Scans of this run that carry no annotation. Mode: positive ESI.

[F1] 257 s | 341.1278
mz:323.164 ab:5
mz:326.041 ab:21
mz:341.128 ab:1000

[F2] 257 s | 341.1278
mz:123.073 ab:31
mz:171.110 ab:40
mz:219.126 ab:31
mz:235.130 ab:45
mz:239.227 ab:40
mz:241.093 ab:36
mz:245.226 ab:36
mz:257.175 ab:71
mz:263.152 ab:41
mz:267.164 ab:36
mz:281.111 ab:130
mz:284.956 ab:160
mz:287.208 ab:32
mz:295.153 ab:68
mz:297.180 ab:34
mz:299.192 ab:147
mz:305.162 ab:164
mz:309.090 ab:53
mz:313.189 ab:230
mz:322.140 ab:148
mz:323.175 ab:1000
mz:324.284 ab:97

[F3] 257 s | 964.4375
mz:155.070 ab:1000
mz:173.081 ab:43
mz:241.107 ab:101
mz:259.117 ab:44

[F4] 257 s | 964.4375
mz:240.945 ab:660
mz:259.032 ab:176
mz:326.962 ab:835
mz:345.091 ab:624
mz:411.680 ab:57
mz:413.031 ab:599
mz:431.142 ab:918
mz:497.543 ab:58
mz:498.541 ab:175
mz:499.184 ab:502
mz:517.195 ab:1000
mz:583.307 ab:44
mz:584.576 ab:149
mz:585.259 ab:487
mz:603.216 ab:911
mz:669.828 ab:45
mz:671.139 ab:431
mz:689.248 ab:603
mz:755.638 ab:31
mz:757.126 ab:285
mz:775.300 ab:224
mz:842.624 ab:45
mz:843.358 ab:99
mz:861.409 ab:126
mz:928.122 ab:35
mz:928.724 ab:49
mz:929.463 ab:64
mz:945.800 ab:134
mz:946.730 ab:360
mz:947.470 ab:444

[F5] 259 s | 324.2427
mz:179.211 ab:48
mz:198.163 ab:30
mz:222.061 ab:33
mz:256.109 ab:43
mz:264.180 ab:30
mz:265.292 ab:30
mz:278.226 ab:77
mz:287.210 ab:60
mz:288.174 ab:108
mz:289.212 ab:33
mz:292.180 ab:127
mz:295.196 ab:82
mz:296.241 ab:73
mz:305.212 ab:169
mz:306.150 ab:1000
mz:307.227 ab:308
mz:309.184 ab:33

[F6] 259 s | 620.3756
mz:168.083 ab:49
mz:267.090 ab:30
mz:295.046 ab:145
mz:309.121 ab:47
mz:390.275 ab:49
mz:394.244 ab:114
mz:408.241 ab:264
mz:422.144 ab:49
mz:425.381 ab:47
mz:436.156 ab:58
mz:476.272 ab:32
mz:479.368 ab:49
mz:483.350 ab:44
mz:493.333 ab:36
mz:507.282 ab:1000
mz:517.397 ab:42
mz:521.283 ab:789
mz:535.311 ab:290
mz:544.380 ab:116
mz:549.290 ab:209
mz:575.377 ab:185
mz:592.370 ab:994
mz:602.362 ab:386
mz:603.367 ab:72

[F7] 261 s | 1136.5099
mz:240.199 ab:90
mz:241.021 ab:408
mz:259.152 ab:76
mz:326.992 ab:956
mz:345.096 ab:594
mz:410.911 ab:41
mz:413.281 ab:616
mz:431.214 ab:671
mz:497.023 ab:58
mz:498.559 ab:281
mz:499.220 ab:666
mz:516.296 ab:56
mz:517.241 ab:805
mz:583.837 ab:100
mz:585.120 ab:1000
mz:603.243 ab:833
mz:670.145 ab:180
mz:671.226 ab:913
mz:688.749 ab:54
mz:689.392 ab:505
mz:757.203 ab:632
mz:774.442 ab:51
mz:775.356 ab:323
mz:841.815 ab:57
mz:842.804 ab:89
mz:843.431 ab:219
mz:860.017 ab:43
mz:861.368 ab:289
mz:928.941 ab:43
mz:929.582 ab:96
mz:947.455 ab:46
mz:1014.962 ab:43
mz:1033.595 ab:61
mz:1101.610 ab:45
mz:1118.789 ab:156
mz:1119.693 ab:225

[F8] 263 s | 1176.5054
mz:538.564 ab:107
mz:552.584 ab:62
mz:589.505 ab:67
mz:748.768 ab:109
mz:782.503 ab:51
mz:784.719 ab:51
mz:785.440 ab:63
mz:817.790 ab:46
mz:827.588 ab:64
mz:844.510 ab:84
mz:860.188 ab:96
mz:924.258 ab:136
mz:969.684 ab:44
mz:978.309 ab:93
mz:982.444 ab:100
mz:997.028 ab:87
mz:1004.538 ab:79
mz:1014.435 ab:53
mz:1028.543 ab:91
mz:1037.629 ab:50
mz:1046.401 ab:76
mz:1050.354 ab:160
mz:1052.439 ab:84
mz:1065.088 ab:53
mz:1074.673 ab:80
mz:1088.129 ab:84
mz:1104.777 ab:62
mz:1106.374 ab:46
mz:1116.643 ab:110
mz:1138.696 ab:199
mz:1141.890 ab:59
mz:1144.297 ab:88
mz:1148.181 ab:82
mz:1153.923 ab:127
mz:1158.764 ab:1000
mz:1171.478 ab:122

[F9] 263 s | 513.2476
mz:147.000 ab:79
mz:153.021 ab:111
mz:171.013 ab:77
mz:299.102 ab:46
mz:313.081 ab:74
mz:317.146 ab:47
mz:331.144 ab:99
mz:335.128 ab:410
mz:349.123 ab:428
mz:477.281 ab:65
mz:495.237 ab:1000

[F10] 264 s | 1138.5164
mz:240.900 ab:568
mz:242.056 ab:226
mz:327.033 ab:1000
mz:328.075 ab:401
mz:329.102 ab:220
mz:345.085 ab:456
mz:346.181 ab:245
mz:413.074 ab:434
mz:414.101 ab:411
mz:431.209 ab:608
mz:432.281 ab:377
mz:498.697 ab:284
mz:499.420 ab:422
mz:500.365 ab:541
mz:501.348 ab:230
mz:517.267 ab:402
mz:518.249 ab:402
mz:519.258 ab:324
mz:585.217 ab:483
mz:586.242 ab:419
mz:587.162 ab:326
mz:603.265 ab:362
mz:604.307 ab:476
mz:605.292 ab:464
mz:671.434 ab:376
mz:672.285 ab:312
mz:673.278 ab:409
mz:689.322 ab:247
mz:690.298 ab:389
mz:691.350 ab:314
mz:758.432 ab:413
mz:759.365 ab:252
mz:777.435 ab:332
mz:844.600 ab:318
mz:1120.683 ab:474
mz:1121.608 ab:376

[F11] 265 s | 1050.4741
mz:240.918 ab:816
mz:258.996 ab:171
mz:325.916 ab:102
mz:327.069 ab:926
mz:345.192 ab:557
mz:411.221 ab:45
mz:412.420 ab:242
mz:413.148 ab:568
mz:431.259 ab:840
mz:497.131 ab:60
mz:498.554 ab:353
mz:499.251 ab:719
mz:517.162 ab:1000
mz:583.877 ab:131
mz:585.055 ab:841
mz:585.936 ab:45
mz:603.293 ab:995
mz:669.548 ab:54
mz:670.492 ab:250
mz:671.286 ab:633
mz:689.276 ab:658
mz:754.907 ab:48
mz:756.470 ab:158
mz:757.377 ab:295
mz:775.324 ab:451
mz:842.145 ab:48
mz:843.404 ab:204
mz:861.392 ab:274
mz:928.611 ab:55
mz:936.548 ab:40
mz:947.393 ab:75
mz:1004.604 ab:47
mz:1014.763 ab:67
mz:1015.683 ab:47
mz:1032.578 ab:483
mz:1033.522 ab:598

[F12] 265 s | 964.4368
mz:155.070 ab:1000
mz:173.080 ab:45
mz:241.106 ab:104
mz:259.117 ab:38

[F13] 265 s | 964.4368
mz:240.924 ab:744
mz:259.014 ab:184
mz:327.065 ab:823
mz:344.361 ab:48
mz:345.125 ab:531
mz:411.758 ab:62
mz:413.013 ab:797
mz:431.117 ab:982
mz:497.232 ab:36
mz:498.573 ab:265
mz:499.201 ab:472
mz:516.119 ab:56
mz:517.184 ab:899
mz:582.771 ab:32
mz:583.716 ab:60
mz:585.112 ab:699
mz:599.866 ab:30
mz:602.517 ab:96
mz:603.268 ab:1000
mz:670.640 ab:169
mz:671.385 ab:440
mz:688.193 ab:41
mz:689.302 ab:790
mz:756.051 ab:77
mz:757.318 ab:350
mz:775.500 ab:179
mz:843.283 ab:133
mz:861.412 ab:147
mz:920.684 ab:40
mz:927.847 ab:33
mz:928.674 ab:40
mz:929.608 ab:63
mz:945.841 ab:151
mz:946.649 ab:375
mz:947.517 ab:728

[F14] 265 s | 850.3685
mz:209.038 ab:42
mz:291.220 ab:30
mz:327.180 ab:104
mz:489.121 ab:126
mz:538.355 ab:51
mz:553.300 ab:33
mz:570.644 ab:30
mz:571.285 ab:204
mz:599.398 ab:119
mz:601.278 ab:31
mz:627.511 ab:94
mz:679.263 ab:41
mz:719.549 ab:31
mz:737.522 ab:43
mz:748.404 ab:32
mz:750.599 ab:36
mz:764.566 ab:44
mz:777.492 ab:33
mz:778.560 ab:32
mz:779.620 ab:51
mz:781.567 ab:36
mz:782.589 ab:40
mz:790.508 ab:68
mz:791.792 ab:31
mz:792.594 ab:58
mz:796.714 ab:40
mz:806.595 ab:45
mz:813.509 ab:31
mz:814.598 ab:276
mz:815.533 ab:220
mz:818.539 ab:64
mz:828.265 ab:38
mz:832.596 ab:1000
mz:833.640 ab:221

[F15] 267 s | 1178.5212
mz:327.025 ab:72
mz:336.324 ab:69
mz:399.087 ab:67
mz:450.709 ab:100
mz:549.229 ab:61
mz:599.406 ab:632
mz:665.629 ab:73
mz:666.369 ab:56
mz:724.706 ab:70
mz:748.435 ab:158
mz:772.763 ab:101
mz:774.268 ab:64
mz:884.296 ab:74
mz:947.126 ab:60
mz:1001.156 ab:119
mz:1038.671 ab:68
mz:1059.671 ab:186
mz:1078.216 ab:129
mz:1095.771 ab:64
mz:1096.459 ab:74
mz:1106.788 ab:60
mz:1110.514 ab:118
mz:1118.668 ab:131
mz:1120.760 ab:75
mz:1133.706 ab:71
mz:1134.942 ab:99
mz:1142.997 ab:228
mz:1143.877 ab:100
mz:1147.812 ab:70
mz:1148.693 ab:59
mz:1151.235 ab:73
mz:1156.875 ab:144
mz:1158.777 ab:71
mz:1160.139 ab:211
mz:1160.808 ab:1000
mz:1161.797 ab:176

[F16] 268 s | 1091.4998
mz:355.178 ab:54
mz:475.435 ab:52
mz:602.411 ab:79
mz:620.345 ab:83
mz:636.547 ab:76
mz:663.401 ab:112
mz:666.284 ab:54
mz:713.684 ab:51
mz:747.355 ab:54
mz:752.484 ab:57
mz:799.554 ab:61
mz:837.595 ab:58
mz:860.586 ab:74
mz:885.493 ab:66
mz:901.826 ab:71
mz:909.699 ab:54
mz:959.029 ab:57
mz:964.808 ab:57
mz:990.735 ab:67
mz:1007.695 ab:101
mz:1011.738 ab:104
mz:1017.512 ab:130
mz:1023.610 ab:131
mz:1029.328 ab:98
mz:1031.618 ab:66
mz:1033.563 ab:126
mz:1041.437 ab:55
mz:1045.560 ab:64
mz:1047.679 ab:75
mz:1054.209 ab:58
mz:1055.841 ab:292
mz:1059.451 ab:180
mz:1063.773 ab:130
mz:1073.024 ab:70
mz:1073.655 ab:1000
mz:1074.564 ab:146

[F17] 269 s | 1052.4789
mz:240.920 ab:501
mz:242.033 ab:267
mz:259.191 ab:235
mz:326.936 ab:752
mz:328.064 ab:527
mz:329.123 ab:275
mz:345.103 ab:390
mz:346.114 ab:306
mz:413.248 ab:658
mz:414.210 ab:434
mz:431.181 ab:485
mz:432.255 ab:428
mz:433.229 ab:308
mz:498.955 ab:679
mz:500.192 ab:494
mz:517.329 ab:542
mz:518.251 ab:701
mz:519.304 ab:422
mz:585.281 ab:333
mz:586.283 ab:551
mz:587.305 ab:418
mz:603.298 ab:306
mz:604.277 ab:736
mz:605.258 ab:523
mz:671.207 ab:316
mz:672.356 ab:548
mz:673.336 ab:491
mz:689.520 ab:237
mz:690.298 ab:331
mz:691.323 ab:647
mz:758.276 ab:366
mz:776.536 ab:219
mz:777.405 ab:363
mz:949.307 ab:227
mz:1034.570 ab:919
mz:1035.522 ab:1000

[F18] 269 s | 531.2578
mz:111.080 ab:47
mz:120.081 ab:43
mz:123.080 ab:110
mz:133.028 ab:137
mz:135.080 ab:31
mz:147.080 ab:1000
mz:153.091 ab:81
mz:157.133 ab:31
mz:161.060 ab:32
mz:163.075 ab:41
mz:171.101 ab:31
mz:179.070 ab:479
mz:185.128 ab:57
mz:199.144 ab:36
mz:204.086 ab:64
mz:219.150 ab:33
mz:247.145 ab:73
mz:248.148 ab:46
mz:284.197 ab:40
mz:285.201 ab:30
mz:328.226 ab:39
mz:333.200 ab:61
mz:346.211 ab:35
mz:347.215 ab:39
mz:459.292 ab:43
mz:477.297 ab:37
mz:495.313 ab:35
mz:513.327 ab:30

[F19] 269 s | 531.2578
mz:328.165 ab:31
mz:335.146 ab:75
mz:349.159 ab:34
mz:367.141 ab:104
mz:431.266 ab:54
mz:432.255 ab:88
mz:445.285 ab:32
mz:459.322 ab:33
mz:463.226 ab:39
mz:471.185 ab:63
mz:477.265 ab:67
mz:485.300 ab:41
mz:486.351 ab:34
mz:495.247 ab:189
mz:497.348 ab:32
mz:502.407 ab:35
mz:503.337 ab:102
mz:512.451 ab:54
mz:513.291 ab:1000
mz:514.355 ab:52

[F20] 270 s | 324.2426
mz:136.175 ab:30
mz:153.117 ab:38
mz:222.184 ab:38
mz:240.051 ab:37
mz:254.102 ab:34
mz:261.015 ab:36
mz:263.209 ab:33
mz:266.157 ab:37
mz:268.174 ab:39
mz:274.179 ab:47
mz:278.136 ab:36
mz:279.285 ab:79
mz:282.290 ab:66
mz:288.252 ab:184
mz:289.262 ab:40
mz:292.195 ab:42
mz:296.205 ab:85
mz:297.135 ab:34
mz:306.142 ab:1000
mz:307.105 ab:510
mz:309.202 ab:36

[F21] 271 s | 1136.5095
mz:240.989 ab:607
mz:259.022 ab:137
mz:325.949 ab:101
mz:327.012 ab:961
mz:345.059 ab:568
mz:411.897 ab:154
mz:413.087 ab:746
mz:431.128 ab:912
mz:497.763 ab:86
mz:498.539 ab:248
mz:499.214 ab:593
mz:517.186 ab:1000
mz:583.164 ab:95
mz:584.157 ab:144
mz:585.152 ab:889
mz:602.271 ab:105
mz:603.264 ab:968
mz:669.738 ab:94
mz:670.610 ab:235
mz:671.245 ab:657
mz:688.590 ab:102
mz:689.323 ab:574
mz:756.104 ab:160
mz:757.259 ab:474
mz:775.344 ab:508
mz:842.576 ab:174
mz:843.342 ab:197
mz:860.855 ab:121
mz:861.537 ab:224
mz:928.419 ab:58
mz:929.331 ab:103
mz:947.365 ab:68
mz:1033.572 ab:59
mz:1101.747 ab:63
mz:1119.452 ab:351
mz:1136.515 ab:48

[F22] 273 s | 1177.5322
mz:241.175 ab:236
mz:327.144 ab:153
mz:345.268 ab:112
mz:351.269 ab:153
mz:412.699 ab:310
mz:469.363 ab:256
mz:565.407 ab:326
mz:585.371 ab:141
mz:649.417 ab:148
mz:663.598 ab:124
mz:673.233 ab:168
mz:680.689 ab:290
mz:696.788 ab:213
mz:719.294 ab:269
mz:723.548 ab:371
mz:760.546 ab:272
mz:768.616 ab:252
mz:805.362 ab:475
mz:862.609 ab:229
mz:918.009 ab:315
mz:921.470 ab:115
mz:948.796 ab:157
mz:960.689 ab:293
mz:975.596 ab:144
mz:1023.841 ab:127
mz:1025.785 ab:297
mz:1043.698 ab:189
mz:1085.685 ab:200
mz:1091.763 ab:149
mz:1097.801 ab:187
mz:1103.144 ab:107
mz:1108.546 ab:177
mz:1133.610 ab:557
mz:1145.722 ab:258
mz:1159.763 ab:1000
mz:1160.848 ab:119

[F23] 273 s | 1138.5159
mz:240.943 ab:456
mz:241.972 ab:328
mz:327.095 ab:1000
mz:328.136 ab:443
mz:345.186 ab:537
mz:346.138 ab:393
mz:413.267 ab:512
mz:414.259 ab:542
mz:431.218 ab:540
mz:432.289 ab:421
mz:499.104 ab:633
mz:500.214 ab:575
mz:501.198 ab:303
mz:517.216 ab:485
mz:518.276 ab:600
mz:519.283 ab:282
mz:585.187 ab:634
mz:586.279 ab:562
mz:587.256 ab:472
mz:603.254 ab:437
mz:604.354 ab:530
mz:605.388 ab:466
mz:671.285 ab:323
mz:672.375 ab:546
mz:673.375 ab:398
mz:689.489 ab:266
mz:690.429 ab:363
mz:691.350 ab:399
mz:757.158 ab:243
mz:758.238 ab:233
mz:759.332 ab:359
mz:776.440 ab:250
mz:777.497 ab:313
mz:843.541 ab:222
mz:844.550 ab:291
mz:1121.610 ab:438

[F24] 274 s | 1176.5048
mz:507.273 ab:71
mz:589.307 ab:66
mz:616.595 ab:139
mz:623.523 ab:64
mz:628.310 ab:92
mz:663.249 ab:68
mz:700.587 ab:68
mz:724.640 ab:76
mz:741.401 ab:61
mz:770.637 ab:98
mz:822.816 ab:135
mz:936.589 ab:79
mz:938.460 ab:131
mz:947.673 ab:67
mz:1006.742 ab:106
mz:1031.668 ab:70
mz:1036.985 ab:80
mz:1041.471 ab:74
mz:1042.327 ab:223
mz:1045.854 ab:154
mz:1056.463 ab:189
mz:1082.767 ab:230
mz:1088.960 ab:64
mz:1091.884 ab:112
mz:1092.836 ab:152
mz:1112.391 ab:193
mz:1119.154 ab:203
mz:1130.164 ab:88
mz:1132.705 ab:70
mz:1140.587 ab:240
mz:1141.744 ab:91
mz:1144.696 ab:218
mz:1148.864 ab:135
mz:1154.552 ab:105
mz:1157.976 ab:78
mz:1158.665 ab:1000

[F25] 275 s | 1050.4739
mz:238.913 ab:49
mz:241.066 ab:620
mz:259.192 ab:148
mz:327.005 ab:1000
mz:328.286 ab:45
mz:345.161 ab:447
mz:411.428 ab:42
mz:413.284 ab:625
mz:431.162 ab:856
mz:498.161 ab:129
mz:499.185 ab:703
mz:516.227 ab:39
mz:517.260 ab:910
mz:583.382 ab:52
mz:584.591 ab:226
mz:585.333 ab:686
mz:602.164 ab:79
mz:603.315 ab:866
mz:668.882 ab:47
mz:670.357 ab:198
mz:671.377 ab:541
mz:689.395 ab:683
mz:690.154 ab:49
mz:757.085 ab:556
mz:775.341 ab:442
mz:843.061 ab:308
mz:861.507 ab:78
mz:929.025 ab:42
mz:976.778 ab:51
mz:1006.757 ab:56
mz:1014.688 ab:65
mz:1015.692 ab:53
mz:1018.823 ab:39
mz:1022.576 ab:44
mz:1032.683 ab:906
mz:1033.531 ab:784

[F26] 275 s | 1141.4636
mz:281.099 ab:32
mz:367.135 ab:62
mz:453.172 ab:93
mz:539.209 ab:116
mz:625.246 ab:139
mz:711.283 ab:149
mz:797.318 ab:129
mz:883.356 ab:108
mz:969.392 ab:92
mz:1055.429 ab:95
mz:1141.464 ab:1000

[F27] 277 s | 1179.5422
mz:413.120 ab:58
mz:499.354 ab:54
mz:581.539 ab:74
mz:592.581 ab:47
mz:607.213 ab:82
mz:631.582 ab:52
mz:659.451 ab:51
mz:664.604 ab:48
mz:676.585 ab:61
mz:681.660 ab:97
mz:749.597 ab:52
mz:751.871 ab:59
mz:768.517 ab:57
mz:809.713 ab:75
mz:814.176 ab:49
mz:841.434 ab:68
mz:969.047 ab:49
mz:1025.827 ab:111
mz:1037.986 ab:65
mz:1047.809 ab:59
mz:1064.782 ab:126
mz:1066.308 ab:54
mz:1099.682 ab:65
mz:1100.956 ab:70
mz:1104.973 ab:48
mz:1106.956 ab:55
mz:1110.864 ab:71
mz:1119.590 ab:48
mz:1135.882 ab:242
mz:1136.779 ab:127
mz:1143.667 ab:253
mz:1147.842 ab:175
mz:1161.285 ab:147
mz:1161.887 ab:1000
mz:1162.898 ab:412
mz:1171.307 ab:173

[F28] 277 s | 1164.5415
mz:240.991 ab:543
mz:259.090 ab:128
mz:325.976 ab:151
mz:327.057 ab:1000
mz:345.126 ab:350
mz:413.201 ab:551
mz:430.670 ab:59
mz:431.292 ab:441
mz:498.608 ab:229
mz:499.235 ab:417
mz:500.141 ab:33
mz:517.248 ab:542
mz:583.876 ab:73
mz:584.716 ab:106
mz:585.327 ab:365
mz:603.342 ab:384
mz:621.548 ab:31
mz:670.086 ab:72
mz:671.245 ab:258
mz:689.316 ab:350
mz:757.479 ab:148
mz:774.515 ab:36
mz:775.380 ab:132
mz:843.306 ab:74
mz:929.369 ab:32
mz:1089.004 ab:36
mz:1119.699 ab:62
mz:1120.766 ab:46
mz:1128.464 ab:46
mz:1146.816 ab:296
mz:1147.871 ab:39
mz:1155.449 ab:32

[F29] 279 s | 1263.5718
mz:327.154 ab:37
mz:559.101 ab:31
mz:579.586 ab:40
mz:580.763 ab:41
mz:585.260 ab:71
mz:609.796 ab:34
mz:638.521 ab:48
mz:721.377 ab:31
mz:735.606 ab:39
mz:763.529 ab:54
mz:785.604 ab:60
mz:793.057 ab:46
mz:855.732 ab:46
mz:914.582 ab:34
mz:931.598 ab:36
mz:1019.807 ab:40
mz:1048.793 ab:76
mz:1079.110 ab:36
mz:1085.236 ab:33
mz:1087.709 ab:38
mz:1107.939 ab:49
mz:1116.861 ab:31
mz:1148.342 ab:34
mz:1150.606 ab:34
mz:1159.572 ab:39
mz:1194.678 ab:102
mz:1201.832 ab:39
mz:1205.732 ab:64
mz:1225.634 ab:42
mz:1227.652 ab:101
mz:1228.365 ab:38
mz:1231.016 ab:78
mz:1232.751 ab:127
mz:1235.646 ab:33
mz:1245.648 ab:1000
mz:1246.669 ab:103

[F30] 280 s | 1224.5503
mz:155.070 ab:1000
mz:156.073 ab:222
mz:157.076 ab:37
mz:241.107 ab:109
mz:242.111 ab:37

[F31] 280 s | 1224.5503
mz:240.947 ab:401
mz:326.947 ab:1000
mz:328.134 ab:407
mz:345.157 ab:464
mz:346.132 ab:268
mz:413.043 ab:736
mz:414.105 ab:551
mz:431.212 ab:712
mz:432.237 ab:476
mz:433.168 ab:237
mz:499.263 ab:461
mz:500.187 ab:453
mz:501.165 ab:248
mz:517.182 ab:409
mz:518.209 ab:458
mz:519.265 ab:232
mz:584.582 ab:195
mz:585.255 ab:580
mz:586.264 ab:740
mz:587.153 ab:383
mz:603.238 ab:415
mz:604.258 ab:433
mz:605.308 ab:322
mz:671.288 ab:625
mz:672.340 ab:553
mz:673.330 ab:331
mz:689.389 ab:196
mz:690.357 ab:388
mz:691.309 ab:335
mz:757.442 ab:336
mz:758.398 ab:590
mz:759.310 ab:420
mz:776.461 ab:280
mz:844.579 ab:403
mz:845.405 ab:296
mz:1206.710 ab:494

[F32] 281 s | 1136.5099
mz:240.922 ab:494
mz:259.107 ab:65
mz:326.964 ab:837
mz:345.155 ab:480
mz:411.130 ab:57
mz:412.075 ab:122
mz:413.104 ab:750
mz:431.091 ab:705
mz:496.212 ab:34
mz:497.681 ab:91
mz:499.015 ab:1000
mz:499.914 ab:44
mz:517.185 ab:780
mz:584.032 ab:165
mz:585.135 ab:800
mz:603.236 ab:737
mz:669.713 ab:97
mz:671.151 ab:737
mz:689.235 ab:661
mz:756.512 ab:125
mz:757.294 ab:635
mz:775.347 ab:398
mz:842.643 ab:121
mz:843.435 ab:269
mz:860.920 ab:231
mz:861.541 ab:205
mz:929.270 ab:116
mz:947.375 ab:118
mz:1015.341 ab:115
mz:1033.516 ab:60
mz:1101.597 ab:41
mz:1117.786 ab:44
mz:1118.689 ab:217
mz:1119.576 ab:380

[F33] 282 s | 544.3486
mz:298.214 ab:31
mz:346.252 ab:80
mz:397.326 ab:86
mz:417.334 ab:45
mz:445.300 ab:1000
mz:455.285 ab:39
mz:473.333 ab:68
mz:499.342 ab:183
mz:516.378 ab:663
mz:526.370 ab:175

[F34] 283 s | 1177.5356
mz:381.148 ab:74
mz:425.227 ab:101
mz:486.234 ab:127
mz:517.211 ab:270
mz:618.436 ab:277
mz:671.392 ab:71
mz:687.522 ab:91
mz:738.545 ab:89
mz:745.105 ab:110
mz:757.935 ab:311
mz:772.379 ab:112
mz:776.934 ab:78
mz:805.939 ab:111
mz:817.362 ab:66
mz:837.794 ab:70
mz:884.710 ab:83
mz:922.755 ab:109
mz:939.589 ab:107
mz:951.680 ab:68
mz:963.676 ab:119
mz:966.007 ab:62
mz:991.540 ab:84
mz:994.765 ab:213
mz:1054.273 ab:125
mz:1089.820 ab:62
mz:1103.060 ab:116
mz:1103.763 ab:90
mz:1105.772 ab:429
mz:1109.805 ab:125
mz:1113.843 ab:115
mz:1118.773 ab:100
mz:1133.468 ab:65
mz:1141.706 ab:84
mz:1145.564 ab:174
mz:1155.213 ab:247
mz:1159.845 ab:1000

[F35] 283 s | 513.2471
mz:146.990 ab:126
mz:153.030 ab:130
mz:171.029 ab:142
mz:299.117 ab:112
mz:313.077 ab:48
mz:317.101 ab:130
mz:331.108 ab:79
mz:335.167 ab:557
mz:349.114 ab:311
mz:477.300 ab:59
mz:495.229 ab:1000

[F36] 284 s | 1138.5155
mz:241.071 ab:646
mz:242.009 ab:336
mz:327.235 ab:868
mz:328.125 ab:757
mz:329.138 ab:301
mz:345.120 ab:771
mz:346.098 ab:631
mz:413.094 ab:591
mz:414.145 ab:646
mz:415.209 ab:360
mz:431.174 ab:622
mz:433.171 ab:386
mz:499.107 ab:772
mz:500.212 ab:844
mz:517.200 ab:526
mz:518.200 ab:718
mz:519.313 ab:426
mz:584.869 ab:828
mz:586.139 ab:1000
mz:587.298 ab:426
mz:603.370 ab:561
mz:604.237 ab:496
mz:605.362 ab:557
mz:671.151 ab:729
mz:672.082 ab:638
mz:673.174 ab:498
mz:689.339 ab:308
mz:690.384 ab:528
mz:758.132 ab:713
mz:759.221 ab:570
mz:776.499 ab:403
mz:777.541 ab:451
mz:844.872 ab:467
mz:862.201 ab:358
mz:1120.651 ab:536
mz:1121.585 ab:517

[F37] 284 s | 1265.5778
mz:577.454 ab:45
mz:579.571 ab:55
mz:653.502 ab:68
mz:661.802 ab:50
mz:735.512 ab:52
mz:752.784 ab:52
mz:777.400 ab:81
mz:862.524 ab:45
mz:880.570 ab:49
mz:889.506 ab:56
mz:892.999 ab:61
mz:915.539 ab:43
mz:983.970 ab:58
mz:1003.681 ab:43
mz:1008.144 ab:47
mz:1012.040 ab:42
mz:1024.928 ab:67
mz:1048.150 ab:47
mz:1119.769 ab:48
mz:1127.965 ab:44
mz:1137.764 ab:112
mz:1153.705 ab:52
mz:1166.576 ab:52
mz:1169.469 ab:54
mz:1179.510 ab:47
mz:1185.365 ab:45
mz:1196.703 ab:79
mz:1207.891 ab:52
mz:1209.091 ab:63
mz:1221.812 ab:214
mz:1229.077 ab:58
mz:1229.743 ab:232
mz:1233.753 ab:152
mz:1237.188 ab:103
mz:1247.545 ab:1000
mz:1248.557 ab:75

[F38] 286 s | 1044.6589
mz:592.389 ab:58
mz:643.430 ab:290
mz:661.416 ab:1000
mz:675.448 ab:46
mz:879.690 ab:33
mz:1012.699 ab:36
mz:1026.629 ab:366
mz:1027.669 ab:46

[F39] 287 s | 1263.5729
mz:431.284 ab:126
mz:548.468 ab:127
mz:567.427 ab:183
mz:599.409 ab:262
mz:734.489 ab:124
mz:784.637 ab:129
mz:789.462 ab:123
mz:837.791 ab:128
mz:851.455 ab:158
mz:857.486 ab:218
mz:881.643 ab:125
mz:885.546 ab:274
mz:901.666 ab:108
mz:917.626 ab:235
mz:921.651 ab:145
mz:926.651 ab:167
mz:935.309 ab:99
mz:957.460 ab:312
mz:1012.397 ab:163
mz:1049.500 ab:107
mz:1053.568 ab:132
mz:1072.785 ab:101
mz:1096.143 ab:147
mz:1117.820 ab:109
mz:1128.062 ab:175
mz:1150.138 ab:152
mz:1159.819 ab:132
mz:1161.737 ab:112
mz:1203.708 ab:351
mz:1205.920 ab:217
mz:1211.058 ab:280
mz:1219.865 ab:103
mz:1231.697 ab:183
mz:1235.982 ab:209
mz:1240.380 ab:190
mz:1245.744 ab:1000

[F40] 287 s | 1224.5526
mz:155.070 ab:1000
mz:156.073 ab:233
mz:241.106 ab:111
mz:242.110 ab:42

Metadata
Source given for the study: soil microbial community
MS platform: LTQ Orbitrap Velos Pro
Preparation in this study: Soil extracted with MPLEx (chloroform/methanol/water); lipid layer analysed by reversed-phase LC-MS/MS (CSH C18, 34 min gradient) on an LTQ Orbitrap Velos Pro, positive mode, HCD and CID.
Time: 0 min after wet-up
Material: arid grassland soil
Treatment: dry soil, no rewetting
Method: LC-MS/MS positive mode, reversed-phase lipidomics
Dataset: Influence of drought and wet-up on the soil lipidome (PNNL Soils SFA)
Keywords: soil lipidomics, drought, wet-up
